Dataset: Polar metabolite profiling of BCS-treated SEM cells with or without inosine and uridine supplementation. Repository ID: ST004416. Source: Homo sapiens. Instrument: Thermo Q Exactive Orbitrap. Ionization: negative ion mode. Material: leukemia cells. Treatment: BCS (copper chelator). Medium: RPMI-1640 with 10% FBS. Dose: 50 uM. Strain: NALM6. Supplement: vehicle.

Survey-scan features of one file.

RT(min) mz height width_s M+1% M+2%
13.97 221.082 3.3e4 11 - -
13.97 156.945 2.9e4 13 - -
13.99 211.061 5.8e4 24 - -
13.99 197.997 4.1e4 19 - -
13.99 280.982 3.6e4 36 - -
13.99 489.147 3.1e4 13 - -
13.99 94.984 2.9e4 54 - -
13.99 373.066 2.8e4 12 - -
13.99 201.041 2.7e4 22 - -
14.01 138.095 2.2e5 21 - -
14.01 347.216 1.0e5 17 - -
14.01 205.095 7.5e4 30 - -
14.01 370.202 6.1e4 19 - -
14.01 173.113 5.6e4 13 - -
14.01 135.046 3.0e4 42 - -
14.01 157.027 2.8e4 12 - -
14.01 139.011 2.6e4 15 - -
14.03 183.114 1.1e6 22 - -
14.03 228.994 1.6e5 60 - -
14.03 132.087 9.3e4 24 - -
14.03 208.987 8.0e4 40 - -
14.03 173.099 5.1e4 8 - -
14.03 182.110 4.7e4 22 - -
14.03 118.024 3.3e4 8 - -
14.03 104.036 2.7e4 8 - -
14.05 379.206 1.0e5 18 - -
14.05 231.063 5.0e4 24 - -
14.05 239.140 4.5e4 55 - -
14.05 444.927 3.9e4 15 - -
14.05 465.052 3.3e4 18 - -
14.05 371.062 3.1e4 30 - -
14.05 215.986 2.7e4 27 - -
14.05 138.003 2.7e4 17 - -
14.05 165.090 2.7e4 11 - -
14.05 290.945 2.6e4 12 - -
14.05 164.058 2.6e4 11 - -
14.07 128.000 6.9e4 67 - -
14.07 135.021 4.5e4 100 - -
14.07 371.462 3.8e4 21 - -
14.07 273.942 3.7e4 60 - -
